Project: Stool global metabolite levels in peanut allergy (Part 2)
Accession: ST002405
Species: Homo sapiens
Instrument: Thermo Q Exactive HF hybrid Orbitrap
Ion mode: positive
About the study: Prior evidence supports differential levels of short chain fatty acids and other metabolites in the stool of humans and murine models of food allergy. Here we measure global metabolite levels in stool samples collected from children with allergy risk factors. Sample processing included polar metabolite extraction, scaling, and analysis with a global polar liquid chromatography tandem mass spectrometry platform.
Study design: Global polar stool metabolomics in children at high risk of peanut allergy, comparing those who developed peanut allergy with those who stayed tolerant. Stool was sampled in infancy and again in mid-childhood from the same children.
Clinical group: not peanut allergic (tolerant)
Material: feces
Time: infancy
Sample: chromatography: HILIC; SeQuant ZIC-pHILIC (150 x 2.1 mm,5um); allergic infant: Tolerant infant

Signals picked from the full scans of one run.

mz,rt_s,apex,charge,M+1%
90.0451,668,1.4e5,-,-
132.4371,670,6.0e5,-,-
132.1311,670,4.3e5,-,-
147.0849,670,3.7e5,-,-
131.7450,670,3.1e5,-,-
233.0621,670,3.0e5,-,-
132.4100,670,2.9e5,-,-
125.0764,670,2.5e5,-,-
132.1350,670,2.5e5,-,-
132.1160,670,2.3e5,-,-
132.0175,670,2.3e5,-,-
269.0609,670,2.2e5,-,-
132.5513,670,2.2e5,-,-
131.6052,670,2.1e5,-,-
448.2067,670,2.0e5,-,-
189.0872,670,1.8e5,-,-
87.0794,670,9.8e4,-,-
368.0569,670,9.6e4,-,-
351.0299,672,4.1e5,-,-
233.0643,672,3.4e5,-,-
90.0867,672,2.2e5,-,-
337.1095,672,2.1e5,-,-
273.1088,672,2.0e5,-,-
271.0761,672,1.9e5,-,-
107.8738,672,1.9e5,-,-
72.0562,672,1.8e5,-,-
100.1128,672,1.6e5,-,-
89.8535,672,1.4e5,-,-
90.2584,672,1.1e5,-,-
295.1152,673,6.9e5,-,-
91.0525,673,4.7e5,-,-
89.8527,673,2.6e5,-,-
90.2592,673,2.2e5,-,-
259.0921,673,1.9e5,-,-
121.7747,673,1.4e5,-,-
203.1019,673,8.7e4,-,-
295.1122,675,6.9e5,-,-
129.0393,675,6.8e5,-,-
129.0922,675,6.1e5,-,-
317.0972,675,3.8e5,-,-
360.1975,675,2.0e5,-,-
133.0611,675,1.6e5,-,-
203.0525,676,6.6e5,-,-
131.0820,676,5.2e5,-,-
213.0994,676,3.1e5,-,-
147.0851,676,2.3e5,-,-
203.1033,676,1.5e5,-,-
90.2431,676,1.1e5,-,-
251.1103,677,6.5e5,-,-
317.0939,677,4.2e5,-,-
230.1321,677,3.6e5,-,-
335.0964,677,3.4e5,-,-
148.0430,677,3.0e5,-,-
133.0694,677,3.0e5,-,-
90.0638,677,2.9e5,-,-
218.1319,677,2.9e5,-,-
90.0478,677,2.9e5,-,-
127.1234,677,2.5e5,-,-
178.0717,677,2.5e5,-,-
263.0719,677,1.6e5,-,-
189.0878,677,1.6e5,-,-
384.1244,677,1.5e5,-,-
239.1378,677,1.4e5,-,-
349.1096,677,1.3e5,-,-
230.0969,677,1.2e5,-,-
261.1434,677,1.1e5,-,-
90.0371,677,1.0e5,-,-
205.0693,677,8.9e4,-,-
251.1126,679,6.1e5,-,-
130.0632,679,4.2e5,-,-
279.1199,679,2.7e5,-,-
86.0971,679,2.4e5,-,-
261.1456,679,1.3e5,-,-
171.1496,679,1.3e5,-,-
88.0400,679,1.3e5,-,-
230.0949,679,1.1e5,-,-
102.0919,679,1.1e5,-,-
86.3596,679,1.0e5,-,-
263.1254,679,8.8e4,-,-
129.0396,680,5.4e5,-,-
148.0433,680,2.0e5,-,-
88.0763,680,1.9e5,-,-
131.7451,680,1.2e5,-,-
239.1403,680,1.2e5,-,-
344.1549,680,1.2e5,-,-
249.0554,680,9.4e4,-,-
117.0745,680,8.7e4,-,-
335.0929,681,3.4e5,1,19
215.0705,681,2.5e5,-,-
90.0916,681,1.8e5,-,-
168.0659,681,1.5e5,-,-
268.1013,681,1.4e5,-,-
125.0765,681,1.3e5,-,-
75.0271,681,1.2e5,-,-
127.0256,681,9.6e4,-,-
270.1171,681,9.1e4,-,-
215.0689,683,2.5e5,-,-
279.1171,683,2.5e5,-,-
191.0740,683,2.1e5,-,-
171.1130,683,1.7e5,-,-
